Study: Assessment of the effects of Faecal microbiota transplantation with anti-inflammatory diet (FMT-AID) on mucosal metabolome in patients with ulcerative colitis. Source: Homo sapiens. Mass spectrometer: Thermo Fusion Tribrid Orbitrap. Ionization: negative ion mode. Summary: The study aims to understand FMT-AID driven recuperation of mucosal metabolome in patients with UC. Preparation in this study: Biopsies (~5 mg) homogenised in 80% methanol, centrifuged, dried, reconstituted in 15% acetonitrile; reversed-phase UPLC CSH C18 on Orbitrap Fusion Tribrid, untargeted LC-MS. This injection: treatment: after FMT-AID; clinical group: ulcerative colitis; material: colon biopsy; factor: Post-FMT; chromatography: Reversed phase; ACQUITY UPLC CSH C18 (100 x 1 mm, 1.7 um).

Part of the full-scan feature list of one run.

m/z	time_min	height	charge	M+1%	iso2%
294.8854	12.13	1.7e4	-	-	-
452.9230	12.13	1.6e4	-	-	-
582.8810	12.13	1.4e4	-	-	-
247.0647	12.13	1.4e4	-	-	-
262.0700	12.13	1.3e4	-	-	-
184.9503	12.13	1.2e4	-	-	-
414.8899	12.13	1.1e4	-	-	-
254.0725	12.13	1.0e4	-	-	-
181.9766	12.13	9.6e3	-	-	-
442.8938	12.13	8.9e3	-	-	-
456.8622	12.13	7.7e3	-	-	-
420.9069	12.13	7.6e3	-	-	-
446.9060	12.16	5.9e4	-	-	-
192.9934	12.16	5.4e4	-	-	-
306.9192	12.16	3.1e4	-	-	-
224.0619	12.16	1.9e4	-	-	-
266.0532	12.16	1.4e4	-	-	-
430.8603	12.16	1.3e4	-	-	-
327.9212	12.16	1.3e4	-	-	-
251.0309	12.16	1.2e4	-	-	-
259.0102	12.16	1.2e4	-	-	-
236.0256	12.16	1.1e4	-	-	-
245.5649	12.16	1.0e4	-	-	-
197.9633	12.16	9.8e3	-	-	-
644.8517	12.16	9.8e3	-	-	-
271.2281	12.16	7.9e3	-	-	-
232.9148	12.19	5.8e4	-	-	-
198.9316	12.19	5.7e4	-	-	-
266.0362	12.19	5.1e4	2	27	-
185.0383	12.19	4.0e4	-	-	-
514.8935	12.19	2.9e4	-	-	-
233.0573	12.19	2.7e4	-	-	-
254.0544	12.19	1.6e4	-	-	-
246.5768	12.19	1.4e4	-	-	-
379.9221	12.19	1.4e4	-	-	-
370.8868	12.19	1.3e4	-	-	-
246.9366	12.19	1.3e4	-	-	-
248.0725	12.19	1.3e4	-	-	-
362.8728	12.19	1.2e4	-	-	-
323.1249	12.19	1.2e4	-	-	-
318.8752	12.19	1.1e4	-	-	-
386.8626	12.19	9.2e3	-	-	-
203.9950	12.19	8.7e3	-	-	-
152.9784	12.22	8.6e4	-	-	-
202.9970	12.22	7.7e4	2	22	-
267.0440	12.22	6.6e4	2	24	-
238.9318	12.22	3.7e4	-	-	-
368.8898	12.22	3.5e4	-	-	-
280.9382	12.22	2.1e4	-	-	-
302.8993	12.22	1.6e4	-	-	-
216.9220	12.22	1.3e4	-	-	-
164.9985	12.22	1.1e4	-	-	-
395.9087	12.22	9.5e3	-	-	-
334.9065	12.22	9.1e3	-	-	-
298.9436	12.22	7.1e3	-	-	-
213.9273	12.22	6.8e3	-	-	-
140.9859	12.25	1.0e5	-	-	-
185.9112	12.25	3.3e4	-	-	-
266.0180	12.25	2.8e4	-	-	-
150.9828	12.25	2.2e4	-	-	-
436.8772	12.25	1.8e4	-	-	-
202.9610	12.25	1.4e4	-	-	-
246.0624	12.25	1.2e4	-	-	-
195.9533	12.25	1.0e4	-	-	-
498.8477	12.25	9.9e3	-	-	-
314.0553	12.25	9.6e3	-	-	-
566.8352	12.25	9.3e3	-	-	-
130.9571	12.25	7.6e3	-	-	-
258.0205	12.27	1.7e4	-	-	-
188.9028	12.27	1.6e4	-	-	-
222.9482	12.27	1.3e4	-	-	-
308.9164	12.27	9.8e3	-	-	-
252.0387	12.27	9.3e3	-	-	-
228.9603	12.30	3.7e4	-	-	-
121.9439	12.30	2.7e4	-	-	-
306.9377	12.30	2.2e4	-	-	-
374.9066	12.30	1.5e4	-	-	-
349.9067	12.30	1.2e4	-	-	-
504.8647	12.30	1.1e4	-	-	-
90.9939	12.33	3.7e4	-	-	-
178.9631	12.33	1.1e4	-	-	-
351.9050	12.33	1.1e4	-	-	-
282.0290	12.33	1.1e4	-	-	-
331.8462	12.33	8.8e3	-	-	-
336.8560	12.33	8.3e3	-	-	-
226.9963	12.36	1.6e4	-	-	-
240.9288	12.36	1.4e4	-	-	-
289.8956	12.36	7.7e3	-	-	-
241.0120	12.36	7.2e3	-	-	-
296.8905	12.36	6.9e3	-	-	-
207.9676	12.39	1.9e4	-	-	-
112.9715	12.39	1.4e4	-	-	-
131.9513	12.39	9.9e3	-	-	-
225.0170	12.39	9.3e3	-	-	-
140.0117	12.39	8.4e3	-	-	-
91.0130	12.42	4.3e4	-	-	-
234.9119	12.42	1.9e4	-	-	-
116.9424	12.42	1.3e4	-	-	-
235.8582	12.42	9.6e3	-	-	-
223.9511	12.42	6.9e3	-	-	-
